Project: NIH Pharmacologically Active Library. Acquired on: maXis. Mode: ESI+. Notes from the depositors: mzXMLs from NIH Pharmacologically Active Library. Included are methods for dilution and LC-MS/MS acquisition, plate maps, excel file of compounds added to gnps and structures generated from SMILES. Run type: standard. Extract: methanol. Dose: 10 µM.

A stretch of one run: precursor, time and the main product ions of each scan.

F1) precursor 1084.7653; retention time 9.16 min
198.976   0.123; 214.988   0.102; 226.948   0.109; 251.153   0.109; 308.888   0.109; 313.180   0.909; 314.176   0.298; 331.211   0.116; 423.003   0.109; 529.697   0.109;
537.394   0.589; 538.397   0.418; 539.402   0.136; 540.397   0.105; 553.389   1.000; 554.388   0.141; 555.388   0.141; 569.354   0.359

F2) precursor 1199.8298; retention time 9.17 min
226.948   0.087; 432.172   0.061; 469.355   0.057; 478.872   0.054; 537.393   1.000; 538.396   0.356; 539.397   0.135; 540.416   0.056; 553.396   0.073; 558.728   0.072;
660.681   0.056; 670.365   0.096; 683.445   0.059; 685.431   0.293; 686.448   0.141; 687.557   0.056; 912.281   0.056; 950.523   0.057

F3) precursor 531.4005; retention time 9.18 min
105.001   1.000; 111.112   0.111; 115.021   0.140; 128.140   0.138; 135.002   0.115; 143.016   0.362; 144.021   0.102; 168.025   0.104; 177.021   0.127; 177.176   0.102;
181.100   0.095; 226.952   0.097; 250.848   0.118; 251.152   0.106; 316.796   0.122; 487.333   0.115; 509.213   0.102; 531.394   0.120

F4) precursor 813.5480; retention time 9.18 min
154.075   0.273; 252.885   0.224; 272.124   0.210; 301.204   0.176; 314.191   0.161; 390.814   0.185; 432.843   0.200; 442.868   0.200; 486.376   0.190; 487.474   0.190;
500.733   0.185; 537.398   0.478; 538.377   0.185; 539.408   0.181; 545.155   0.219; 571.399   0.171; 755.934   0.244; 813.554   1.000

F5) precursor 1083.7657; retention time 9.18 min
226.962   0.151; 263.195   0.116; 265.967   0.121; 313.176   0.321; 313.209   0.121; 314.182   0.212; 375.048   0.116; 463.823   0.126; 525.875   0.121; 532.154   0.121;
537.390   1.000; 537.472   0.119; 538.398   0.277; 539.404   0.131; 540.397   0.170; 553.389   0.620; 554.392   0.378; 843.614   0.126

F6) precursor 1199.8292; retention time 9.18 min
242.933   0.081; 301.746   0.069; 306.888   0.081; 352.207   0.092; 402.807   0.080; 448.414   0.080; 537.391   1.000; 537.484   0.075; 538.396   0.428; 539.404   0.152;
540.400   0.130; 540.457   0.069; 569.408   0.069; 675.498   0.072; 685.437   0.311; 686.435   0.345; 687.433   0.097; 771.522   0.077

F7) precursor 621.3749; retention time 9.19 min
202.257   0.256; 224.960   0.232; 237.016   0.251; 240.960   1.000; 241.955   0.232; 242.956   0.645; 243.961   0.242; 263.205   0.256; 284.945   0.251; 313.175   0.327;
327.070   0.256; 378.824   0.261; 410.144   0.242; 411.146   0.332; 579.327   0.332; 580.347   0.450; 586.373   0.280; 619.475   0.375

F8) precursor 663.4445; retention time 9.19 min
107.966   0.386; 130.160   0.310; 131.159   0.317; 200.952   0.310; 208.984   0.338; 311.315   0.269; 327.084   0.435; 329.100   0.365; 340.337   0.303; 383.142   0.427;
384.147   0.303; 394.201   0.269; 439.208   0.455; 495.255   1.000; 495.299   0.317; 551.338   0.469; 583.365   0.303; 622.368   0.276

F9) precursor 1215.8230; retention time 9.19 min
158.958   0.183; 165.201   0.183; 226.957   0.346; 308.134   0.255; 313.177   1.000; 347.215   0.226; 538.386   0.192; 538.402   0.183; 541.129   0.216; 550.736   0.188;
553.388   0.957; 554.388   0.515; 556.407   0.221; 569.094   0.216; 579.348   0.236; 701.394   0.312; 702.416   0.389; 1213.730   0.221

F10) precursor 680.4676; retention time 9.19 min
122.096   0.446; 147.090   0.375; 158.962   0.469; 230.997   0.375; 383.138   0.453; 384.137   0.367; 439.202   0.797; 440.200   0.524; 495.264   0.688; 551.306   0.477;
551.335   1.000; 552.372   0.406; 607.396   0.625; 608.393   0.774; 619.442   0.375; 663.439   0.461; 677.484   0.438; 680.464   0.477

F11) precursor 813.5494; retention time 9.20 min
101.058   0.631; 131.967   0.565; 148.110   0.522; 149.110   0.500; 150.128   1.000; 152.112   0.565; 184.888   0.500; 282.131   0.489; 335.817   0.652; 379.261   0.685;
409.157   0.500; 415.224   0.489; 420.795   0.565; 473.309   0.631; 524.584   0.489; 589.486   0.555; 611.910   0.555; 643.407   0.500

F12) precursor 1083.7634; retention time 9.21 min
133.982   0.236; 271.045   0.246; 308.886   0.281; 313.181   0.432; 402.815   0.241; 461.776   0.256; 536.711   0.211; 537.392   1.000; 538.399   0.864; 539.403   0.251;
553.386   0.432; 554.407   0.322; 569.365   0.513; 570.368   0.296; 572.360   0.206; 696.710   0.216; 796.235   0.256; 997.474   0.221

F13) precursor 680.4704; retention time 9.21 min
212.973   0.324; 369.889   0.353; 383.127   0.367; 384.145   0.417; 406.237   0.338; 422.258   0.338; 433.237   0.345; 439.197   0.698; 494.713   0.345; 495.268   1.000;
510.246   0.381; 546.191   0.331; 551.331   0.482; 552.340   0.719; 553.317   0.468; 607.383   0.396; 631.457   0.345; 678.584   0.316

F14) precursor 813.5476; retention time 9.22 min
184.888   0.224; 217.922   0.229; 250.942   0.285; 291.109   0.251; 297.234   0.235; 298.883   0.257; 336.817   0.224; 338.880   0.218; 369.189   0.246; 443.232   0.285;
501.312   0.224; 537.398   0.682; 546.628   0.224; 603.754   0.285; 662.586   0.240; 670.654   0.224; 680.451   0.235; 813.557   1.000

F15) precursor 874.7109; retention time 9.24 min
218.911   0.183; 226.952   0.140; 316.130   0.133; 348.786   0.147; 418.882   0.130; 421.861   0.130; 438.284   0.137; 531.297   0.144; 537.395   1.000; 537.467   0.147;
538.409   0.234; 539.400   0.227; 553.397   0.158; 641.434   0.169; 650.753   0.144; 656.630   0.173; 685.436   0.158; 735.567   0.130

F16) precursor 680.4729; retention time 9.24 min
139.850   0.488; 184.880   0.452; 191.184   0.464; 237.010   0.548; 251.049   0.524; 327.066   0.560; 383.144   0.464; 432.032   0.500; 439.188   0.488; 495.256   0.774;
495.358   0.512; 537.393   0.488; 551.322   1.000; 567.888   0.619; 589.722   0.595; 607.398   0.464; 608.396   0.726; 664.488   0.512

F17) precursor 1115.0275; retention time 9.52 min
54.983   0.104; 106.060   0.146; 136.935   0.113; 147.992   0.122; 164.024   0.242; 176.020   0.110; 177.987   0.128; 194.035   1.000; 195.036   0.104; 196.033   0.466;
197.080   0.146; 735.703   0.140; 887.190   0.107; 887.931   0.140; 902.199   0.131; 942.575   0.107; 946.448   0.191; 978.202   0.119

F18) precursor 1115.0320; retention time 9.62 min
49.931   0.131; 88.087   0.180; 176.020   0.142; 187.991   0.170; 192.017   0.145; 194.036   1.000; 195.046   0.156; 196.037   0.481; 334.371   0.273; 447.016   0.187;
653.763   0.170; 754.714   0.180; 795.062   0.159; 798.247   0.125; 886.538   0.201; 933.633   0.138; 944.000   0.118; 962.472   0.145

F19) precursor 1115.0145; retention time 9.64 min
123.072   0.177; 130.869   0.186; 148.969   0.135; 162.978   0.152; 178.030   0.240; 192.021   0.506; 194.036   1.000; 195.038   0.207; 196.032   0.599; 204.022   0.186;
211.996   0.173; 305.735   0.173; 548.231   0.228; 747.552   0.207; 782.552   0.122; 805.461   0.169; 843.683   0.257; 913.533   0.122

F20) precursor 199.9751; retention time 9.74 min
90.955   0.459; 101.954   0.663; 104.997   0.265; 106.989   0.286; 115.990   0.510; 116.050   0.255; 116.973   0.571; 120.953   0.623; 122.951   0.449; 128.939   0.275;
134.956   0.357; 141.958   1.000; 151.862   0.112; 156.967   0.337; 167.942   0.592

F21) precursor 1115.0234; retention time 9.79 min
91.103   0.108; 107.973   0.212; 149.013   0.116; 176.023   0.120; 192.016   0.237; 194.037   0.411; 195.037   0.187; 196.034   1.000; 259.165   0.195; 497.345   0.100;
650.677   0.125; 683.660   0.187; 822.937   0.245; 856.957   0.120; 878.733   0.162; 891.975   0.208; 922.029   0.108; 946.932   0.216

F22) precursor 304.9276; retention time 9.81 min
134.944   0.622; 148.901   0.355; 161.864   0.355; 172.868   0.456; 213.032   0.556; 237.841   0.611; 237.881   0.911; 241.879   0.544; 245.901   0.422; 246.892   0.300;
252.911   0.489; 253.002   0.478; 254.864   0.522; 256.880   0.311; 263.894   0.456; 264.901   1.000; 267.899   0.456; 302.251   0.233

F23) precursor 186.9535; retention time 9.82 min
97.980   0.222; 100.937   0.467; 103.052   0.389; 118.939   1.000; 118.975   0.378; 126.971   0.378; 128.052   0.200; 128.968   0.322; 130.951   0.533; 134.942   0.389;
138.868   0.222; 138.971   0.444; 142.043   0.111; 143.043   0.389; 144.076   0.389; 147.905   0.344; 152.958   0.222; 158.910   0.622

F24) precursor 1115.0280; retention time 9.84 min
70.077   0.181; 70.887   0.309; 123.864   0.186; 150.982   0.245; 170.113   0.202; 194.032   1.000; 195.039   0.378; 196.030   0.388; 265.133   0.197; 305.926   0.106;
490.766   0.197; 570.737   0.255; 684.804   0.192; 752.724   0.213; 790.549   0.186; 888.844   0.213; 909.968   0.176; 991.517   0.250
